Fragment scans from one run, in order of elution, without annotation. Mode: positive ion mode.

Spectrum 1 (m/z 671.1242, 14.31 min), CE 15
main peaks (> 15 %) | 178.9630 184.0712 633.3408
other peaks (≤ 15 %) | 184.0755 196.9755 250.2533 284.2655 309.2796 445.2804 483.7804 575.0270 614.3603 633.3646 652.6160

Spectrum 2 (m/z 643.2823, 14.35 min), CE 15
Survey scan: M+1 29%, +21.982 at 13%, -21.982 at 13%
main peaks (> 15 %) | 283.0186 463.2205 643.2827
other peaks (≤ 15 %) | 176.9931 184.0735 195.0025 265.0079 286.9905 361.2740 401.2647 464.2217 465.2336 481.2314 625.2745

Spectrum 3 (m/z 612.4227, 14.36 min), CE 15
main peaks (> 15 %) | 293.0743 387.1111 387.1246 388.1124 388.1193 443.1789 444.1774 499.2314 499.2436 500.2442 501.2445 556.3055
other peaks (≤ 15 %) | 443.1664 555.2982

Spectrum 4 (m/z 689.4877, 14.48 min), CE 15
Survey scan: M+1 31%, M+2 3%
main peaks (> 15 %) | 102.0681 117.0910 133.0860 155.1001 177.1116 184.0728 689.4885
other peaks (≤ 15 %) | 124.0813 131.0700 146.0963 377.2123 680.9894 681.4713 681.9824

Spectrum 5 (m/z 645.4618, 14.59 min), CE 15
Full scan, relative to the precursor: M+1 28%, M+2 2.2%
main peaks (> 15 %) | 283.0175 283.2586 286.9860 286.9925 311.2928 402.2674 463.2225 464.2211 465.2307 465.2455 482.2423
other peaks (≤ 15 %) | 184.0717 464.2352 466.2349

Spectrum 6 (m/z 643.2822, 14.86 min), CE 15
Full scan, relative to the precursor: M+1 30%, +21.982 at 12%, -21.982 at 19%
main peaks (> 15 %) | 265.0075 283.0190 463.2195 643.2818
other peaks (≤ 15 %) | 176.9934 283.2614 286.9927 357.0532 361.2679 401.2592 464.2196 465.2328 481.2358 482.2337

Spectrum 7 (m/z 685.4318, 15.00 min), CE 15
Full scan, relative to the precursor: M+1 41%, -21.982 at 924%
main peaks (> 15 %) | 685.4326

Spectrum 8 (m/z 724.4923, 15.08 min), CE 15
main peaks (> 15 %) | 685.4328 686.4365
other peaks (≤ 15 %) | 184.0723 453.3546 542.4847 542.4973 543.4882 666.4709 666.4924 724.4938

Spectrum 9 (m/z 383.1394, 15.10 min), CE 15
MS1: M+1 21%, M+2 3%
main peaks (> 15 %) | 215.0278 327.0770 328.0789
other peaks (≤ 15 %) | 105.0709 129.0710 131.0852 145.1017 152.0626 152.0660 153.0694 168.0566 229.0967 233.0324 251.0434

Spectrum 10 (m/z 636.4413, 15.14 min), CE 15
main peaks (> 15 %) | 102.0678 133.0858 177.1123
other peaks (≤ 15 %) | 117.0910 124.0808 131.0688 155.0976 161.1191 163.1114 168.1061 221.1350 311.2973 341.3440 421.2363

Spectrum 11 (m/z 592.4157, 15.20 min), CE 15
main peaks (> 15 %) | 102.0661 117.0906 131.0697 133.0858 177.1122 283.0183 313.2727
other peaks (≤ 15 %) | 124.0790 155.1004 177.1176 221.1374 377.2126 569.3083 569.3179

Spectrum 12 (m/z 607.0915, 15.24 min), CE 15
main peaks (> 15 %) | 327.0782 383.1389 439.2022 440.2044 495.2645 496.2675 551.3300 552.3297
other peaks (≤ 15 %) | 221.0816 328.0772 355.0649 384.1430 497.2743 551.3169

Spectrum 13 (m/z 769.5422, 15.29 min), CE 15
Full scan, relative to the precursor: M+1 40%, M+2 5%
main peaks (> 15 %) | 133.0863 184.0734 645.4793 711.4313 769.5377
other peaks (≤ 15 %) | 125.0002 177.1130 185.0758 646.4886 647.4975 712.4316 713.4382 761.0326 761.5305

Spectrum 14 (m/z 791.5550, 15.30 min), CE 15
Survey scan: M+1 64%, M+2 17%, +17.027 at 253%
main peaks (> 15 %) | 184.0733
other peaks (≤ 15 %) | 125.0000 185.0762

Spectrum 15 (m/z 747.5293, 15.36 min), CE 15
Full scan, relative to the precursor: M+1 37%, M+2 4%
main peaks (> 15 %) | 184.0708 184.0753 387.2890 622.4815 623.4926 623.5087 627.4576 681.2424
other peaks (≤ 15 %) | 146.9825 302.9578 481.2079 545.4553 609.5133 624.4932

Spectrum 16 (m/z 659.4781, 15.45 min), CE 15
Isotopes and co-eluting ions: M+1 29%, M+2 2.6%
main peaks (> 15 %) | 302.9580 302.9653 327.0742 327.0818 383.1357 439.2015 481.2091 482.2089 495.2525 495.2648 551.3224 607.3860
other peaks (≤ 15 %) | 383.1435 485.2029

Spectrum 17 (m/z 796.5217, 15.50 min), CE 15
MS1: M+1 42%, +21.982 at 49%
main peaks (> 15 %) | 737.4480 738.4519 796.5208
other peaks (≤ 15 %) | 162.9562 184.0737 575.5010 613.4573 739.4543 740.4698

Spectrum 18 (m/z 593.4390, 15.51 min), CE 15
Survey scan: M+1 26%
main peaks (> 15 %) | 265.0086 283.0182 313.2732 314.2765 415.2208 416.2238 433.2299
other peaks (≤ 15 %) | 133.0855 176.9924 203.0522 284.0198 314.2703 357.0539 577.2720

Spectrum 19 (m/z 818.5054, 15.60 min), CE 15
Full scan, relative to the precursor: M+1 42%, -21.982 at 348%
main peaks (> 15 %) | 184.0730 759.4252 759.4435 760.4360 761.4408 818.5057
other peaks (≤ 15 %) | 162.9558 185.0769 635.4410 636.4539 637.4662 637.4813 761.4610 762.4462

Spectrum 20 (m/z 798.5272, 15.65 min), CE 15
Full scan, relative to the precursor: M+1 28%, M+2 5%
main peaks (> 15 %) | 184.0740 619.4678 738.4515 739.4538 798.5256
other peaks (≤ 15 %) | 162.9547 576.4986 614.4742 737.4380 737.4608 740.4421 740.4684 743.4525 796.5191

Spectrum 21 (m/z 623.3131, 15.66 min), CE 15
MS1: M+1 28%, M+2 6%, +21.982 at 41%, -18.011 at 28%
main peaks (> 15 %) | 283.0176 341.3048 443.2509 461.2632 623.3116
other peaks (≤ 15 %) | 261.1252 265.0054 265.0113 301.0133 331.9680 357.0407 520.1422 525.3620 527.3851

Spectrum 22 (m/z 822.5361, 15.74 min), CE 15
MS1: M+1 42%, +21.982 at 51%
main peaks (> 15 %) | 184.0731 641.4454 763.4606 763.4825 764.4586 765.4540 822.5331
other peaks (≤ 15 %) | 572.4736 639.4845 641.4647 754.5291 762.4395 764.4777 765.4801

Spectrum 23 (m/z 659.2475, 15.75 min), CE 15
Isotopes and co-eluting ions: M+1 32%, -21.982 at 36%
main peaks (> 15 %) | 343.1938 479.1846 480.1872
other peaks (≤ 15 %) | 136.9313 192.9552 344.1956 481.1981 659.2502

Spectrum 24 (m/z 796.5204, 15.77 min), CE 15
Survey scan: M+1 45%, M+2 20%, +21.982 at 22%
main peaks (> 15 %) | 737.4506 738.4505 796.5205
other peaks (≤ 15 %) | 162.9575 575.5087 576.5035 613.4552 613.4780 737.4333 739.4493 739.4660 739.4772 740.4753 780.5534

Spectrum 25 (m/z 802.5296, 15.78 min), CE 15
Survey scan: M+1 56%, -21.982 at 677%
main peaks (> 15 %) | 184.0723 619.4659 620.4728 621.4724 621.4838 622.4822 743.4590 744.4651 745.4669 802.5306
other peaks (≤ 15 %) | 146.9819 313.2705 623.4963 745.4836

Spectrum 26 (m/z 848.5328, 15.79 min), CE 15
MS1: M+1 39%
main peaks (> 15 %) | 597.4824 598.4829 721.4694 780.5449 781.5441 781.5640 782.5475
other peaks (≤ 15 %) | 184.0728 575.5099 597.4944 721.4885 722.4672 779.5284 782.5704

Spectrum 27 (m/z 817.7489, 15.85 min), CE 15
main peaks (> 15 %) | 110.0713 120.0797 136.0748 184.0733 738.0550 742.8929 745.6674 768.5549 775.0785 780.0471 790.4025 802.8061 809.5303 810.0802

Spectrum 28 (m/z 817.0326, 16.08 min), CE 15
main peaks (> 15 %) | 110.0705 112.0872 136.0756 324.1458 484.2419 686.3457 702.3519 715.6423 763.5154 767.9310 773.0699 789.1957 790.3091 797.5870

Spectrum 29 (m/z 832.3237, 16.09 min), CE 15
main peaks (> 15 %) | 110.0731 120.0804 159.0921 184.0712 594.3026 633.9601 733.6865 756.1227 784.4383 790.5582 814.5206 817.7680 821.9595 825.6494

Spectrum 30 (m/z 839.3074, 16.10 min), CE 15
main peaks (> 15 %) | 110.0718 129.1009 136.0774 708.1552 783.2235 784.0562 788.8658 805.7827 821.2905 823.9081 827.9165 828.6113 833.0167 835.6900

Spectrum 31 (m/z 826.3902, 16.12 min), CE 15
main peaks (> 15 %) | 110.0719 120.0813 129.1025 136.0762 753.3606 766.7808 773.7822 776.8201 798.1431 799.4462 806.2625 813.9403 820.9878 824.6511

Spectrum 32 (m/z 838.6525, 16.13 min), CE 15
main peaks (> 15 %) | 110.0703 129.1016 130.0543 235.1184 518.8860 699.4580 752.9086 769.3632 795.7230 804.1823 821.2571 822.1104 831.6488 835.3132

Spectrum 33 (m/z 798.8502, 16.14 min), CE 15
main peaks (> 15 %) | 110.0722 130.0504 293.0848 453.4412 580.3834 637.6136 695.3226 703.0637 739.0835 753.6523 756.3972 762.7446 773.2124 789.6467

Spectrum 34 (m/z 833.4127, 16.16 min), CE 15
main peaks (> 15 %) | 136.0768 222.0838 600.2510 665.5397 708.5854 718.8702 763.2286 777.4258 786.1068 800.6525 809.7287 817.4678 819.2469 820.4348

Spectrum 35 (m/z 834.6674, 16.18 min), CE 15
main peaks (> 15 %) | 570.7995 706.8502 707.5486 723.8514 752.6548 756.1173 757.2485 773.5070 789.8536 809.5606 812.1639 813.3802 819.3105 827.1053

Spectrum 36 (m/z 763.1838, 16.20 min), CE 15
main peaks (> 15 %) | 147.0747 240.1298 505.5858 520.2592 567.8365 619.9675 630.6682 632.9153 640.8239 677.2706 690.3646 736.1130 744.1143 755.6877

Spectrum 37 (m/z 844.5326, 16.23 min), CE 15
main peaks (> 15 %) | 110.0720 129.1050 153.0553 602.3644 665.8231 688.8288 689.2962 698.6644 786.1207 796.3911 817.1967 818.4086 830.6310 836.3569

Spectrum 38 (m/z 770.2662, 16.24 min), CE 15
main peaks (> 15 %) | 110.0743 143.0794 231.0926 419.4649 467.2580 554.2504 646.3038 648.3062 675.6689 714.3802 738.8881 749.7383 755.6738 756.6371

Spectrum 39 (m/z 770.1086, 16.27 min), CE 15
main peaks (> 15 %) | 120.9160 129.1008 462.1365 476.2815 503.1804 558.7256 581.3080 624.7455 645.4836 652.4661 663.2728 672.0848 686.3640 712.6697

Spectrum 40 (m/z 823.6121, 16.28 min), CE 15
main peaks (> 15 %) | 111.0772 128.1089 196.0904 215.2101 221.9676 445.4211 489.2623 574.5957 618.2643 662.3219 710.0455 783.8821 791.2995 806.3339

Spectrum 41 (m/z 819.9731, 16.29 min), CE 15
main peaks (> 15 %) | 240.8360 312.8226 345.0924 357.7258 400.1219 539.2633 620.2773 649.6406 661.6900 682.3436 691.6006 756.1383 756.9918 800.1894

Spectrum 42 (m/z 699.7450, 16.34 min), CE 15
main peaks (> 15 %) | 194.9852 367.2245 407.8063 442.7301 462.2633 495.5132 560.8386 561.1642 564.6766 617.7110 634.6536 656.5896 666.9634 698.0350

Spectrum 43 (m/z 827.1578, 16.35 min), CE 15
main peaks (> 15 %) | 162.0885 389.9329 498.3040 545.7520 643.3992 645.4782 647.5005 648.3036 688.8378 694.8425 714.7048 759.6756 760.3269 792.3557

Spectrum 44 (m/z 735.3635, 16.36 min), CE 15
main peaks (> 15 %) | 220.1235 275.0130 290.1631 381.9089 399.4309 404.3184 426.7352 542.9453 556.4781 571.6556 614.2764 642.5791 652.1210 725.0417

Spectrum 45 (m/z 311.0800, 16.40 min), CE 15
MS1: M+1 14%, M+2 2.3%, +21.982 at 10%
main peaks (> 15 %) | 192.8697 209.8734 210.8720
other peaks (≤ 15 %) | 122.9499 189.8690 210.8829 211.8814 212.7852 227.8823 229.8793 231.8456 235.8550 250.8993 286.7831

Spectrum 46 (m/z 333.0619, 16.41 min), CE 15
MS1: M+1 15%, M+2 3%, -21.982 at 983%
main peaks (> 15 %) | 135.0559 145.1053 204.8297 206.1228 206.8263 212.8674 231.8434 232.8273 233.8276 233.8376 234.8280 275.3210 288.9484 329.1183

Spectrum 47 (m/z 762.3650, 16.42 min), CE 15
main peaks (> 15 %) | 178.0303 341.0182 381.1286 426.0683 436.0063 493.0525 511.6619 605.1301 614.3110 643.2103 647.7156 695.3367 711.9870 722.9354

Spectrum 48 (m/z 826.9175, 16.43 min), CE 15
main peaks (> 15 %) | 209.0946 506.2394 539.7568 617.9613 631.7222 646.8478 646.8986 746.5649 761.0199 761.0319 762.3612 771.5618 776.6852 813.6418

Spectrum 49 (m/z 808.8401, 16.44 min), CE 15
main peaks (> 15 %) | 121.0843 242.1144 416.0350 437.1234 454.7649 461.0792 504.5928 611.2691 615.9304 636.3885 662.8469 686.8372 783.9641 801.6938

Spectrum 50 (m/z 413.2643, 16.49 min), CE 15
main peaks (> 15 %) | 204.8336 257.8249 264.7875 265.8097 266.7829 266.8054 283.8198 283.8768 327.8102 347.3580 351.7797 355.8014 366.8065 413.2683

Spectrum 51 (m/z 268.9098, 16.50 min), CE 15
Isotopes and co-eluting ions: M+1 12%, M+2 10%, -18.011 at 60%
main peaks (> 15 %) | 112.9015 116.9451 139.9157 140.8726 152.9063 156.8933 162.9130 171.8589 180.8725 189.9009 199.0929 209.8663 227.8837 245.9928

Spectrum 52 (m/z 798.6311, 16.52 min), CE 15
main peaks (> 15 %) | 127.0362 150.1471 224.1205 359.2018 397.8498 447.6760 507.9658 563.8053 625.5903 707.6246 733.3608 737.8231 748.5788 752.0991

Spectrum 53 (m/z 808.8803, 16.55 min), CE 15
main peaks (> 15 %) | 126.0542 213.9464 315.1571 340.2166 468.8156 530.1627 560.6616 569.1082 607.8167 614.5277 653.6519 657.3948 698.3168 704.5717

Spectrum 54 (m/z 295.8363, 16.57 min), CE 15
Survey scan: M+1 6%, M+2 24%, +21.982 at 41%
main peaks (> 15 %) | 127.8635 140.8752 160.8747 168.8743 171.8600 173.8633 203.8705 204.8326 209.8716 211.8801 222.8313 233.7959 238.8910 286.7862

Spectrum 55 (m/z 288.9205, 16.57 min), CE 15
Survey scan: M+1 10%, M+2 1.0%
main peaks (> 15 %) | 128.8749 132.9051 140.9870 144.8684 151.8947 156.8898 168.0579 171.8559 171.8814 172.8602 204.8389 212.8706 229.8743 255.8420

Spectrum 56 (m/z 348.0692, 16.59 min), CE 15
main peaks (> 15 %) | 136.0637 138.8739 204.8319 204.8388 266.8340
other peaks (≤ 15 %) | 132.9029 136.0589 205.8353 211.8509 222.8429 247.8398 249.8348 255.3179 302.8144

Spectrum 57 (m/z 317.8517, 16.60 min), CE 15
main peaks (> 15 %) | 111.8948 122.9673 127.8846 132.9028 162.1373 174.8831 188.8813 199.9930 212.8280 214.8682 231.8470 234.8461 264.8757 284.1689

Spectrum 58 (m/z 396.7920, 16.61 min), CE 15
main peaks (> 15 %) | 136.0636 188.8599 206.8970 209.8798 248.8297 249.8387 261.7964 268.8394 280.7890 284.8896 293.8228 295.8614 311.8070 317.2908

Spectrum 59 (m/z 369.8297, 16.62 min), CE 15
main peaks (> 15 %) | 197.0212 197.8631 211.8495 223.8119 230.8725 264.8035 266.8401 287.8434 298.1544 309.7987 331.8465 338.7217 354.0023 356.3820

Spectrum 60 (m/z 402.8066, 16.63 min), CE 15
main peaks (> 15 %) | 136.9604 252.8479 256.7948 271.2446 273.7973 281.8094 295.8134 296.8062 317.8030 320.7491 324.8095 326.8057 329.8189 354.2705

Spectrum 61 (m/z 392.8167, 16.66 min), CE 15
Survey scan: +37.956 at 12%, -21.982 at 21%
main peaks (> 15 %) | 143.8611 156.8893 157.8969 174.8981 214.8410 258.8276 260.8251 263.8319 291.2946 310.9316 311.8061 328.7993 334.8152 355.0460

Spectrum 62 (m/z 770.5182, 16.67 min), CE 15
main peaks (> 15 %) | 148.9935 243.9325 392.4387 411.9388 448.8664 478.0729 514.6197 552.7104 582.1011 634.4960 663.7139 664.0823 680.8729 719.3868

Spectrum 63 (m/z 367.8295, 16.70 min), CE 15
main peaks (> 15 %) | 105.0697 199.0613 205.8398 207.8804 214.0072 227.7904 244.7874 247.1016 248.8256 249.8292 249.8400 308.8611 312.7948 329.9462

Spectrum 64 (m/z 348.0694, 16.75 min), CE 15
main peaks (> 15 %) | 136.0624 204.8319 204.8383 205.8359 222.8436 266.8333
other peaks (≤ 15 %) | 202.8397 212.8227 223.8429 240.8524 248.8219 258.8250 267.8409 284.8461

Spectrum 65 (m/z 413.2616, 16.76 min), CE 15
main peaks (> 15 %) | 145.0763 210.8811 229.2157 235.9346 260.7665 262.7658 263.8150 265.8085 265.8173 300.8236 327.8059 355.7976 372.8152 373.8025

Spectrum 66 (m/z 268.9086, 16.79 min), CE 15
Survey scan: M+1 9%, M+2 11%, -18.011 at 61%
main peaks (> 15 %) | 121.1188 163.8797 171.8566 179.8195 189.8706 198.7822 204.9108 209.8718 212.8610 223.8776 231.8640 241.1048 251.8792 254.9420

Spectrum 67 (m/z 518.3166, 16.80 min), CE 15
main peaks (> 15 %) | 104.1074 184.0708 184.0760 267.8152 313.2728 314.8003 348.8144 360.8401 383.7356 459.2557 459.7138 460.2515 488.1789 518.3180

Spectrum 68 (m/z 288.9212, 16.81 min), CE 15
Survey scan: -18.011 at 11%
main peaks (> 15 %) | 114.0913 128.8734 132.9055 174.9226 184.9104 189.8760 201.8626 207.8717 221.9234 231.8627 232.8329 241.8883 244.8564 250.8743

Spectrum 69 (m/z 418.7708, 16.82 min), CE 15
main peaks (> 15 %) | 207.9052 240.8677 252.8015 263.8362 267.7479 302.7878 308.7963 313.8112 332.8264 333.8183 344.7576 358.8258 384.1253 395.0363

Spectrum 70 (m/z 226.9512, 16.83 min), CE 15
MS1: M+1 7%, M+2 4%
main peaks (> 15 %) | 159.8031 183.4196 189.5416

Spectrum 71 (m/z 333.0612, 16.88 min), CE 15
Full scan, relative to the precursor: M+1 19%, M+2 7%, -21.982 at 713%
main peaks (> 15 %) | 109.9440 118.9202 132.9006 156.8891 167.8315 187.0495 187.8471 201.8687 206.8226 228.8663 249.8378 251.8244 268.8761 287.9226

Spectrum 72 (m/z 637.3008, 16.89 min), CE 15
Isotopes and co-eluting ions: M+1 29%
main peaks (> 15 %) | 146.1137 170.0842 272.8396 379.8454 381.4666 427.7246 505.8112 524.6400 529.8105 533.6709 553.1064 574.6271 593.3436 625.2155

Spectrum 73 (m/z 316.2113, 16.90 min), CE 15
main peaks (> 15 %) | 129.8765 175.1087 182.9185 190.8743 194.9628 203.0770 211.8640 228.8319 235.8340 244.8633 276.1721 287.7928 292.1383 300.8955

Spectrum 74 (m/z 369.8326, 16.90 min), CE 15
main peaks (> 15 %) | 173.8584 186.9925 233.9648 235.8326 237.8318 242.8637 245.8000 251.8307 252.8306 255.2934 284.8787 296.9671 324.8893 344.9608

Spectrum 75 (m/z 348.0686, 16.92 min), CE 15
main peaks (> 15 %) | 136.0585 204.8322
other peaks (≤ 15 %) | 118.8842 132.9019 136.0634 202.8365 205.8299 206.8338 222.8382 222.8460 234.8415 266.8340 267.8423 311.8339

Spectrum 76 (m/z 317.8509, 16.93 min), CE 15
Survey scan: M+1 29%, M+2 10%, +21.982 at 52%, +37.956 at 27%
main peaks (> 15 %) | 100.9554 120.0400 127.9430 129.8585 135.0814 144.9326 156.8915 172.8604 172.8900 194.8784 210.1340 236.8688 275.8822 310.9847

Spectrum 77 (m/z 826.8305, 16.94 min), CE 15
main peaks (> 15 %) | 158.9650 262.9522 276.9627 335.1113 375.4087 515.2568 541.2370 585.8684 644.6530 684.5425 740.6592 744.0775 758.3490 802.1252

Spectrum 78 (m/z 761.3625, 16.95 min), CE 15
main peaks (> 15 %) | 215.0480 220.9280 424.7328 427.7729 504.7451 511.6627 549.5746 556.6274 581.7271 590.7769 676.2444 677.6431 690.6173 756.2494

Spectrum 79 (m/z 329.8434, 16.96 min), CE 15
main peaks (> 15 %) | 190.8297 213.8571 214.9174 229.8245 230.8871 230.9293 232.8262 240.8723 246.8508 249.8369 258.9615 269.8437 293.7960 293.8293

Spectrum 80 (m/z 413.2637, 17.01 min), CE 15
main peaks (> 15 %) | 105.0708 187.0250 205.8359 216.8387 226.0489 261.7747 265.8029 265.8129 269.8617 298.7554 306.7544 327.8030 355.8064 356.8101

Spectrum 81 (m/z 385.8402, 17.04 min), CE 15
main peaks (> 15 %) | 136.0591 149.9606 222.8408 243.7871 252.9057 254.8397 257.8409 271.8496 271.9858 272.8531 299.8059 309.8372 315.8272 339.8379

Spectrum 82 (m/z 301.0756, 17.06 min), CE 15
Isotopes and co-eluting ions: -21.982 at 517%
main peaks (> 15 %) | 128.8677 141.0627 154.9037 158.8687 172.8600 173.8729 175.8020 190.8750 195.8870 196.8666 202.0708 213.8775 228.8846 280.0950

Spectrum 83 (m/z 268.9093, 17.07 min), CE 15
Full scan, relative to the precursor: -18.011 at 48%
main peaks (> 15 %) | 133.9019 180.8672 180.9206 189.8637 190.8757 192.8741 207.8684 210.8808 211.0411 254.1526 258.0104 261.8179

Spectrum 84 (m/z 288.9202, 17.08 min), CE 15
main peaks (> 15 %) | 128.8745 193.1949 200.8977 211.8686 214.8619 217.8393 231.8801 232.1352 233.8423 245.7902

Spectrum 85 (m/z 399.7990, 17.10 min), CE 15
main peaks (> 15 %) | 196.8697 209.9658 217.8841 224.8291 249.8329 250.8295 264.7931 267.8423 270.9548 295.8342 308.8147 348.1210 361.7759 362.8882

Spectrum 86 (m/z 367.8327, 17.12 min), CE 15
main peaks (> 15 %) | 109.0017 177.0628 204.8355 213.0195 214.8859 218.8245 244.7930 248.8285 249.8303 255.7930 262.8432 269.7761 280.2912 324.8371

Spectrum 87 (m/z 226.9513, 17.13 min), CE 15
main peaks (> 15 %) | 112.9215 133.9599 162.9707 164.9277

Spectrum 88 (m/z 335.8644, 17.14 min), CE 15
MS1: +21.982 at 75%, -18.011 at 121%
main peaks (> 15 %) | 138.9132 171.8558 186.9044 188.8360 189.8377 206.8741 207.1714 209.8732 233.8290 250.8362 255.8503 276.7952 278.8354 284.8416

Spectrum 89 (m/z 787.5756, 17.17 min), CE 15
main peaks (> 15 %) | 321.8460 378.7560 416.0045 422.8485 437.8953 444.9623 546.6447 577.5229 588.1335 617.1408 655.0070 672.6146 688.5695 735.9438

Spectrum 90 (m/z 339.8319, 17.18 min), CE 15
main peaks (> 15 %) | 128.8956 143.9143 151.9108 184.0793 190.8402 190.8617 204.8303 209.8600 218.8742 269.9474 272.3168 277.8290 280.8184 326.9653

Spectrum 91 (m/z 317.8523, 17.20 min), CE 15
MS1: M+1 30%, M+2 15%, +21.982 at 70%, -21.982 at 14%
main peaks (> 15 %) | 142.8808 202.8538 230.1079 233.8612 236.8542 237.8783 246.1874 253.8874 255.9853 278.8545 280.2144 284.7900 286.7885 302.7816

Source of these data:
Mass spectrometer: Waters SYNAPT G2-S
